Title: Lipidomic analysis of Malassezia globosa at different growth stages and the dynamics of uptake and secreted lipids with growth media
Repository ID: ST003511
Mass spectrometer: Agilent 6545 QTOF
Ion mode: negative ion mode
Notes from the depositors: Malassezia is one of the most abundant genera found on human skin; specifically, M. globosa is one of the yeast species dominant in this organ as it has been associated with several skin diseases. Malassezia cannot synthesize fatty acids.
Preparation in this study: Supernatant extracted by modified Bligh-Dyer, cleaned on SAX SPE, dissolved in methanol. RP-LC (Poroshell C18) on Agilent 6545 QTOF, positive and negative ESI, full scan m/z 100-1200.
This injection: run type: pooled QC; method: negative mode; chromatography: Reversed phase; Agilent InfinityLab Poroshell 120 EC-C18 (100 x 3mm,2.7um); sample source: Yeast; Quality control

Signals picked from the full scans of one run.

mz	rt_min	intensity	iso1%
239.060	17.62	3.4e3	-
165.041	17.62	5.0e3	-
637.591	17.65	4.0e3	44
1301.303	17.88	7.3e3	95
755.533	18.12	1.6e4	-
685.546	18.12	9.7e3	45
461.311	18.13	4.4e3	-
754.536	18.14	6.6e3	-
756.536	18.14	6.2e3	42
531.318	18.37	3.9e3	-
223.028	18.45	3.2e3	-
165.041	18.47	5.3e3	-
239.060	18.47	5.7e3	20
1375.323	18.79	9.0e3	111
1011.874	18.95	3.1e3	-
1217.135	19.05	3.4e3	-
1218.136	19.06	4.2e3	97
165.041	19.23	3.5e3	-
239.060	19.24	6.1e3	-
223.029	19.24	3.3e3	-
313.079	19.25	3.3e3	-
103.002	19.40	3.8e3	-
1157.169	19.41	5.1e3	111
713.578	19.49	7.9e3	-
783.565	19.50	9.1e3	43
782.567	19.50	4.3e3	-
714.581	19.51	3.3e3	39
1449.341	19.62	5.2e3	119
417.323	19.66	4.0e3	-
313.080	19.92	4.2e3	-
239.060	19.94	6.2e3	22
165.041	19.94	4.5e3	20
1523.361	20.36	4.5e3	132
461.311	20.42	3.8e3	-
325.185	20.51	4.8e3	-
313.079	20.57	4.2e3	32
223.029	20.57	3.4e3	-
473.313	20.57	3.3e3	-
239.060	20.58	5.4e3	24
204.997	20.58	3.3e3	-
165.041	20.59	6.1e3	-
115.921	20.88	4.1e3	-
514.326	20.94	3.3e3	-
1601.377	21.02	3.7e3	57
1597.379	21.02	4.8e3	132
461.311	21.05	3.7e3	-
515.323	21.09	4.1e3	-
485.317	21.14	3.7e3	-
239.060	21.15	5.0e3	-
223.029	21.15	4.1e3	-
313.079	21.15	3.4e3	30
165.041	21.17	5.2e3	15
339.201	21.19	3.7e3	-
103.001	21.24	3.6e3	-
204.997	21.34	5.0e3	-
457.300	21.35	7.7e3	33
219.049	21.35	4.3e3	12
657.394	21.36	6.9e3	52
429.268	21.36	5.1e3	25
761.600	21.36	4.3e3	43
459.316	21.36	3.7e3	-
565.380	21.36	3.4e3	51
473.313	21.38	5.3e3	39
445.318	21.38	3.8e3	38
1671.399	21.63	4.7e3	133
239.060	21.68	4.5e3	-
313.079	21.68	3.1e3	-
165.041	21.69	3.3e3	-
485.316	21.74	3.3e3	-
489.314	21.94	4.3e3	24
204.001	22.05	3.6e3	-
457.300	22.06	1.8e4	26
459.315	22.06	5.2e3	-
456.303	22.06	5.0e3	-
565.380	22.06	4.4e3	53
291.051	22.06	3.5e3	-
657.395	22.07	2.1e4	44
429.269	22.07	1.2e4	-
761.600	22.07	6.5e3	55
219.049	22.07	5.2e3	-
501.362	22.07	3.2e3	52
223.029	22.08	3.7e3	-
428.271	22.08	3.3e3	-
204.997	22.09	6.4e3	-
417.323	22.09	6.2e3	32
445.318	22.09	4.8e3	39
460.317	22.09	3.3e3	-
165.041	22.17	3.8e3	-
1745.418	22.18	5.0e3	138
239.060	22.18	4.9e3	22
311.170	22.25	3.5e3	-
485.317	22.45	3.7e3	-
489.314	22.55	4.2e3	-
187.003	22.67	3.5e3	-
239.060	22.67	7.9e3	-
313.079	22.67	5.0e3	-
223.029	22.68	6.2e3	-
459.315	22.68	6.1e3	-
165.041	22.68	5.9e3	20
429.268	22.69	9.4e3	-
